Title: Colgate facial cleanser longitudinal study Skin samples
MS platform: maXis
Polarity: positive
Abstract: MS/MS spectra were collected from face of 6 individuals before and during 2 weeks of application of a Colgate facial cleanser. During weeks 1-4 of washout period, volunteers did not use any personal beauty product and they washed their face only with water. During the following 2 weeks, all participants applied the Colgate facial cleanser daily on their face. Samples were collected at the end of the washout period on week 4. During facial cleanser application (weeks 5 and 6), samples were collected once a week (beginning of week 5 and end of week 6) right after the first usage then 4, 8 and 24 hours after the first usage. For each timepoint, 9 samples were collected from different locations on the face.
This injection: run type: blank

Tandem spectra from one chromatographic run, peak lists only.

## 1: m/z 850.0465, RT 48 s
248.919 12
289.947 13
357.968 15
503.917 10
543.965 25
544.912 9
557.371 10
563.976 11
655.973 14
675.971 24
747.247 9
808.010 100
809.001 13
850.050 45

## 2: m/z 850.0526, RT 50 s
225.943 8
236.956 8
247.922 6
248.921 10
359.951 8
431.965 7
432.950 9
563.966 8
566.944 8
655.982 6
675.986 9
808.006 100
809.020 24
850.062 41

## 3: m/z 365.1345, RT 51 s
157.103 14
211.087 11
233.070 6
269.080 13
303.190 15
312.247 12
319.150 14
337.191 9
341.160 12
341.228 8
342.159 11
343.176 6
363.225 15
365.129 100

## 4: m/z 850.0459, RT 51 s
212.911 5
214.963 6
245.950 5
369.936 5
411.951 5
543.950 6
563.966 6
564.966 7
655.979 9
675.969 15
789.983 5
808.005 100
809.011 11
850.051 57

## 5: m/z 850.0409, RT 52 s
236.964 10
248.921 8
256.965 8
431.939 10
451.954 13
544.962 10
563.968 13
655.986 7
656.973 8
675.972 12
807.999 100
809.009 27
810.008 8
850.045 54

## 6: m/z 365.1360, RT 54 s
233.114 15
262.990 13
307.137 10
363.166 5
363.268 10
365.139 100

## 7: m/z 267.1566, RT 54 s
94.024 15
109.100 13
145.092 6
163.149 17
167.064 18
181.108 14
181.161 16
183.100 25
193.090 7
207.063 5
245.106 14
250.150 10
251.227 11
267.154 100

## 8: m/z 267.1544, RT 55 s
135.079 79
168.108 47
207.069 100
209.111 73
229.202 37
231.140 40
233.075 39
233.233 67
244.055 54
249.184 62
250.146 76
251.120 46
251.163 47
251.229 51

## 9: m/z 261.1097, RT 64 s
101.062 93
105.035 75
111.041 84
140.034 16
165.137 97
192.070 100
232.039 51
237.018 95
259.016 69

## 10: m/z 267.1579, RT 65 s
109.099 9
129.087 8
171.130 13
183.132 14
207.090 11
249.147 10
251.026 5
263.052 3
265.169 8
265.264 13
267.155 100

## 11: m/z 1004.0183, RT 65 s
82.945 16
157.080 10
328.854 6
516.794 8
574.540 8
613.759 11
625.706 7
627.061 6
658.828 12
765.309 11
902.045 9
943.988 100
945.015 19
951.890 11

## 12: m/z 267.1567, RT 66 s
113.132 18
139.110 22
141.090 18
150.106 28
169.111 17
179.029 22
183.098 6
189.127 20
207.096 24
231.139 10
237.221 20
251.169 17
265.106 16
267.154 100

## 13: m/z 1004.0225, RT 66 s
83.019 9
157.075 11
225.882 10
536.910 11
565.895 11
774.830 8
843.987 6
907.959 7
922.032 15
943.993 100
944.332 5
944.998 56
947.004 3
1000.913 8

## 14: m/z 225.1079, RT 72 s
95.083 48
159.972 59
167.069 52
168.109 80
209.113 79
209.195 100

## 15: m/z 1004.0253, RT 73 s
157.086 12
228.057 9
331.257 9
489.893 11
507.933 10
634.870 7
724.788 5
770.007 8
796.992 7
921.988 8
922.026 10
943.989 100
945.000 12
945.977 9

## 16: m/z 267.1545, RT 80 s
85.100 6
157.102 5
204.014 12
248.130 7
250.108 13
251.254 14
267.155 100

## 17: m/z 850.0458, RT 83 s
246.994 7
319.946 12
403.953 10
412.925 6
480.006 8
543.967 7
563.975 7
584.000 6
591.981 6
655.960 8
675.986 10
808.005 100
809.024 25
850.051 37

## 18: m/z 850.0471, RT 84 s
166.033 7
234.979 8
304.923 11
340.934 10
357.947 6
359.952 7
442.019 8
523.965 7
635.982 8
655.972 10
675.991 21
808.005 100
809.008 15
850.055 52

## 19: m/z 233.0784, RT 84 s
233.076 100
233.109 10
233.152 16

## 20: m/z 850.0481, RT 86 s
245.939 8
299.913 7
319.941 19
339.936 8
359.944 8
471.968 8
563.966 14
583.972 7
675.985 17
694.001 8
695.984 9
808.000 100
809.006 20
850.055 20

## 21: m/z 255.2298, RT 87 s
83.043 49
109.099 48
121.101 62
135.115 77
148.014 61
151.151 39
177.166 100
191.174 39
195.173 57
199.164 61
210.147 52
231.082 41
237.222 55
239.043 52

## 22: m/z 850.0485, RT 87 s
183.098 6
236.960 7
247.009 7
247.933 7
265.023 6
288.005 6
337.944 6
388.977 7
471.959 8
676.983 5
808.005 100
809.008 10
810.013 6
850.058 30

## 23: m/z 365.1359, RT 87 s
179.157 7
180.095 27
183.105 30
209.081 18
267.158 17
307.216 13
321.215 20
341.187 13
363.220 16
365.140 100

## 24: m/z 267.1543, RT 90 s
125.098 13
143.102 10
210.120 18
248.913 12
249.114 10
249.144 15
249.181 13
261.017 14
267.157 100

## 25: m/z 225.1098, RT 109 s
109.103 5
123.113 14
159.970 17
196.070 11
209.148 14
225.107 100

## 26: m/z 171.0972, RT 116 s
110.030 6
127.072 13
130.004 8
152.952 12
153.094 15
153.961 7
154.060 9
171.096 100

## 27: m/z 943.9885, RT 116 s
225.065 7
269.012 5
291.082 6
297.119 10
315.124 7
329.902 5
365.135 5
365.202 4
403.161 5
501.167 7
584.026 5
656.167 9
871.085 5
943.991 100

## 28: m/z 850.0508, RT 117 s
209.082 5
233.983 6
245.943 5
287.986 7
461.007 5
503.080 5
523.943 6
543.959 18
557.222 6
675.968 13
807.996 100
809.000 10
809.992 9
850.043 36

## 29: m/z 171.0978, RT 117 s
171.056 12
171.098 100

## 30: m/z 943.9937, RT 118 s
311.183 8
321.072 11
356.041 7
357.031 8
362.058 8
407.208 9
440.108 8
512.071 10
547.970 8
601.134 7
658.247 5
678.985 6
704.078 6
944.002 100

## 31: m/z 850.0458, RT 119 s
247.931 5
276.969 7
349.964 6
451.961 6
523.959 9
543.975 11
552.017 5
563.950 8
635.963 7
655.968 8
673.071 7
808.003 100
809.011 14
850.054 29

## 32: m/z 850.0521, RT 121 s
248.927 7
268.933 6
276.976 7
299.924 9
389.106 5
411.938 4
501.155 6
563.969 5
675.974 14
676.046 5
677.003 5
808.002 100
809.001 23
850.060 54

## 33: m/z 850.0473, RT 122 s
227.926 5
228.913 8
248.916 8
300.912 6
310.135 5
320.926 5
411.950 5
432.936 7
501.159 6
655.979 9
675.989 10
808.000 100
808.995 13
850.046 39

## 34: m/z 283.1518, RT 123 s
123.118 19
137.123 13
163.148 21
167.141 15
169.121 17
189.090 20
196.170 18
207.104 17
222.060 14
223.092 25
225.104 15
243.233 19
261.234 27
283.149 100

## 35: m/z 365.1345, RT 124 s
93.075 2
165.039 6
167.070 11
186.085 7
195.065 10
207.075 5
234.074 3
257.009 4
319.152 8
321.159 5
333.120 4
363.211 6
363.260 6
365.133 100

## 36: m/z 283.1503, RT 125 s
149.098 8
151.078 11
153.118 9
168.147 7
225.116 14
242.754 8
247.240 9
248.249 10
265.143 12
265.172 10
265.262 8
267.161 9
281.124 8
283.150 100

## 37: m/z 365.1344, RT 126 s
167.071 20
168.073 15
185.071 18
203.023 12
243.096 9
337.202 7
363.175 10
365.130 100

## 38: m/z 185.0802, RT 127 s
97.989 13
101.017 33
141.026 20
153.049 24
166.099 16
170.062 23
179.109 22
185.082 100

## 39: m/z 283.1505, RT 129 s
95.084 15
157.115 9
181.175 11
209.060 11
223.104 10
225.226 13
243.233 10
248.059 9
253.097 8
260.053 9
264.088 8
265.251 9
281.135 17
283.152 100

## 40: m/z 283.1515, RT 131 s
95.082 21
101.055 21
123.113 18
149.134 21
163.113 19
179.144 24
185.080 20
185.113 19
194.982 26
213.185 25
239.129 22
267.157 17
281.134 51
283.149 100

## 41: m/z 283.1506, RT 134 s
97.065 31
109.101 19
111.077 20
143.118 24
157.125 18
177.161 17
199.173 19
208.107 23
237.009 18
249.113 19
264.123 18
281.137 25
281.175 17
283.149 100

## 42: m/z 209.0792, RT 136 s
95.084 15
105.031 17
121.067 13
143.993 15
145.049 11
153.087 10
178.059 9
185.045 10
185.987 8
194.057 13
209.078 100

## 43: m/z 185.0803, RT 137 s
107.089 10
125.067 9
139.076 5
149.088 7
153.056 7
154.063 4
167.138 9
170.060 27
181.127 4
185.079 100

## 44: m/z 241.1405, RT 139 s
85.063 15
92.057 13
106.037 16
125.098 18
145.046 16
155.070 13
163.076 14
177.090 20
181.051 16
181.122 18
200.202 26
239.122 17
241.141 100

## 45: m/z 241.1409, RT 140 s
85.029 7
121.099 14
127.077 13
159.089 12
195.099 14
205.132 13
205.159 5
207.131 15
223.132 5
223.213 13
231.080 4
239.117 7
241.139 100

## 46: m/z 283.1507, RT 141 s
129.093 12
133.099 11
139.110 13
181.153 11
219.207 22
223.109 17
243.233 19
244.234 11
247.246 19
265.158 11
265.246 14
267.244 14
281.138 28
283.154 100

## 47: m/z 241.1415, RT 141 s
100.049 16
117.099 14
119.085 12
163.133 13
207.132 15
223.132 9
227.060 15
241.141 100

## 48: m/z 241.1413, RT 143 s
95.049 18
109.061 13
127.078 15
162.099 5
165.091 9
183.069 18
197.012 17
205.125 15
222.124 8
223.131 12
241.142 100

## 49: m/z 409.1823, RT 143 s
101.055 27
111.112 18
124.042 24
205.124 16
223.095 15
229.125 14
251.081 18
251.120 28
335.190 17
359.244 9
369.124 23
407.135 13
407.182 15
409.183 100

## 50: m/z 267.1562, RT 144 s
85.061 10
109.100 8
111.039 11
114.055 10
132.004 10
160.091 10
161.088 8
189.127 9
203.147 9
219.106 9
249.114 31
249.148 8
265.136 10
267.154 100

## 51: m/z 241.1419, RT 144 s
110.062 11
117.085 22
141.090 25
143.104 20
149.096 26
157.115 7
179.109 5
185.070 17
201.128 20
207.134 32
227.138 24
241.140 100

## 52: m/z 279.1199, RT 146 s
115.074 10
126.096 7
133.043 6
201.164 8
207.139 14
215.132 9
234.995 11
237.020 9
241.093 8
243.120 7
260.158 6
261.181 8
277.207 11
279.120 100

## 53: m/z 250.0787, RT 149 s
97.026 57
107.049 63
121.068 93
132.083 81
140.977 80
173.053 14
176.117 68
177.128 35
179.104 68
193.086 73
218.092 39
219.017 100
239.049 74

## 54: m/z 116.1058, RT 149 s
93.036 14
116.107 100

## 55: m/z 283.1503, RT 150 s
91.051 4
98.110 4
121.104 4
177.161 3
199.110 3
205.121 10
206.128 6
213.181 3
216.031 3
255.045 4
265.138 12
274.040 4
281.133 6
283.149 100

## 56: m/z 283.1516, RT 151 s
97.062 5
168.099 4
169.083 4
173.129 5
211.093 4
229.125 3
241.221 4
253.085 4
265.095 3
265.138 9
265.256 5
266.177 5
281.136 13
283.151 100

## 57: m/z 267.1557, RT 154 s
98.068 2
119.083 2
147.126 2
159.081 3
173.067 2
203.067 2
209.114 2
221.159 3
231.116 2
237.107 3
249.111 70
250.115 13
265.104 2
267.156 100

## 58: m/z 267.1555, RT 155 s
85.101 2
121.102 2
141.067 4
173.061 4
175.073 2
203.067 2
216.082 2
222.125 2
231.137 2
234.034 2
237.111 2
249.111 63
250.112 11
267.156 100

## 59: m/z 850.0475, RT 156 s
238.955 7
247.941 13
267.151 8
299.934 14
337.108 7
431.931 9
451.959 9
534.142 9
535.156 6
541.196 8
563.956 12
675.985 15
807.999 100
809.006 10

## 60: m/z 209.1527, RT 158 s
95.084 15
115.999 16
121.099 16
123.080 14
127.115 17
131.049 17
136.115 19
149.057 20
164.983 15
175.106 12
179.068 15
191.139 41
203.049 21
209.156 100

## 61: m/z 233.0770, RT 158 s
135.106 48
153.091 100
173.049 51
180.046 97
184.971 72
192.962 65
215.000 95
217.968 46

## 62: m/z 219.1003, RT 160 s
158.075 17
163.076 22
168.055 6
171.058 13
171.965 7
174.070 17
175.073 7
187.816 2
189.093 12
201.092 14
202.085 7
219.099 100

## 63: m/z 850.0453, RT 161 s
185.951 7
267.122 11
307.183 8
359.945 7
497.162 7
563.959 7
605.225 14
606.226 14
655.962 10
675.980 11
676.007 11
808.001 100
808.991 14
850.042 33

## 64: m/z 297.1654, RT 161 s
127.079 17
165.075 14
166.061 16
189.063 16
207.111 13
210.119 12
211.077 12
225.093 14
237.092 12
241.095 26
257.245 38
279.159 13
295.144 29
297.168 100

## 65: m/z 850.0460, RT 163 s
307.153 7
339.952 8
431.940 11
549.148 10
563.968 7
575.211 8
596.068 8
605.212 14
606.233 16
655.966 12
675.996 8
808.000 100
809.006 12
850.051 47

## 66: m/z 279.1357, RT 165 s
109.063 17
137.055 13
139.110 17
149.024 12
159.061 17
175.111 22
211.069 18
221.223 16
226.106 33
233.086 12
237.089 12
243.156 18
273.056 17
279.133 100

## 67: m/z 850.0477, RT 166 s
171.203 6
232.919 7
245.936 12
396.001 7
411.940 10
471.966 9
536.147 7
543.950 7
579.131 7
655.990 7
675.974 15
807.997 100
809.007 11
850.045 58

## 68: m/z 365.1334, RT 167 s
123.041 8
167.070 25
171.083 11
201.102 9
271.181 8
280.016 11
310.132 8
322.165 9
323.216 8
325.852 12
345.133 11
347.220 11
349.200 9
365.135 100

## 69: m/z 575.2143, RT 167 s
125.091 10
209.077 7
255.163 8
261.119 13
291.062 8
293.090 7
295.115 8
307.115 11
309.109 8
323.022 8
332.055 6
427.150 8
443.195 9
575.208 100

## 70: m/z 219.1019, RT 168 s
123.075 16
125.111 15
163.114 16
175.069 13
179.062 18
185.094 5
189.094 22
201.112 47
202.099 7
219.099 100

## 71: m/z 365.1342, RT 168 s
149.053 8
167.054 11
168.071 7
190.967 14
219.105 6
227.067 7
233.121 8
249.118 7
307.184 8
339.226 6
347.181 9
349.202 7
350.134 7
365.137 100

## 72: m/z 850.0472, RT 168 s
251.148 5
319.946 8
325.163 7
431.945 9
505.133 10
527.118 6
543.960 6
563.965 9
605.219 9
607.227 6
693.993 6
808.002 100
808.991 6
850.055 23

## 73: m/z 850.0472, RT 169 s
255.958 8
311.190 8
319.926 12
350.995 8
431.939 9
523.982 9
545.272 9
547.185 9
563.959 10
623.296 11
675.968 11
677.989 9
808.003 100
809.005 20

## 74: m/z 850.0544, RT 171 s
212.919 7
268.126 9
313.081 7
344.943 7
353.199 8
369.198 8
411.945 12
426.110 8
455.106 8
525.229 9
543.978 12
675.980 14
808.004 100
850.045 58

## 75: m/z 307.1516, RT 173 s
138.029 8
163.043 7
207.058 6
207.140 6
227.135 10
237.022 6
237.040 11
249.106 11
263.244 10
271.147 7
289.141 7
291.187 10
305.134 14
307.150 100

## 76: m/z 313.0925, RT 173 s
107.047 27
109.063 31
126.099 32
149.060 100
151.043 67
169.055 36
177.124 28
225.110 28
226.048 27
251.100 26
257.188 44
268.168 26
277.114 53
295.076 74

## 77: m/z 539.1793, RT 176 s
179.073 15
181.049 100
182.053 23
199.063 15
219.104 20
267.153 47
268.159 25
293.135 16
343.102 18
345.169 11
375.146 14
387.112 12
403.140 12
507.497 11

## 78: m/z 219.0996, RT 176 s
95.087 11
98.056 5
158.077 11
169.062 14
174.066 21
182.069 7
187.078 14
189.089 100
201.108 17
219.097 59

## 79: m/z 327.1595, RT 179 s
121.067 37
133.063 23
135.083 22
137.060 48
159.126 19
163.072 100
164.078 18
191.143 19
265.109 18
267.157 18
291.196 18
295.135 38
325.161 27
325.193 28

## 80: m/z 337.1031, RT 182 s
97.027 4
137.097 4
145.087 3
167.063 3
167.072 5
177.102 4
179.099 3
224.097 5
227.061 5
296.197 6
321.172 6
335.172 4
335.215 3
337.105 100

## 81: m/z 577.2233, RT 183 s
93.073 16
169.078 14
197.085 17
253.155 14
272.014 13
297.131 13
302.106 14
311.058 15
332.125 12
365.137 16
388.157 17
495.713 16
575.207 70
577.218 100

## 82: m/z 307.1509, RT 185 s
125.095 4
131.129 6
171.070 4
182.050 3
199.076 5
208.106 3
209.163 4
211.070 3
218.070 5
243.212 4
263.111 4
291.103 16
305.137 5
307.149 100

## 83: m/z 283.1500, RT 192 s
107.085 22
121.029 20
144.963 18
155.106 17
165.088 16
188.080 18
207.141 17
211.075 21
231.137 18
245.231 17
247.234 19
263.231 18
265.183 25
283.151 100

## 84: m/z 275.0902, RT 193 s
107.050 18
108.053 45
147.122 43
151.036 41
153.093 31
169.046 100
172.010 29
181.126 14
189.155 21
221.153 31
241.154 33
245.031 34

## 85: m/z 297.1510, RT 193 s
133.063 65
159.121 28
169.088 28
197.064 28
199.070 32
238.099 31
257.250 36
262.127 28
262.187 31
277.198 38
279.141 75
280.146 29
295.197 29
297.147 100

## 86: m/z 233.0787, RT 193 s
188.110 12
189.045 9
189.114 9
203.072 13
215.124 37
216.126 8
233.076 100

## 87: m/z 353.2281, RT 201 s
133.091 11
139.073 8
172.082 6
193.069 8
209.056 7
211.134 7
213.107 7
223.098 7
231.138 6
234.123 7
277.100 6
333.194 9
351.177 29
351.209 100

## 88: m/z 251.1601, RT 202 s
133.094 5
137.129 14
162.088 9
174.094 12
192.109 6
215.024 15
216.148 12
232.087 16
232.141 16
246.104 6
251.162 100

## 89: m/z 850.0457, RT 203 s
256.914 6
299.925 8
319.111 6
319.926 8
435.207 7
500.976 7
583.981 10
584.963 7
675.983 6
747.991 6
803.489 6
807.994 100
809.002 11
850.054 37

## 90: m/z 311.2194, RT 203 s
93.067 81
109.062 80
111.080 69
118.064 69
123.075 73
157.122 100
189.133 76
193.163 95
279.218 78
291.160 72
293.211 99
294.102 69
295.167 78
309.163 80

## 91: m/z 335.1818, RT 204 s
85.061 9
95.050 7
132.103 8
159.088 13
167.089 8
183.101 9
183.137 7
213.120 7
221.078 8
251.128 8
317.209 7
333.196 8
333.239 8
335.180 100
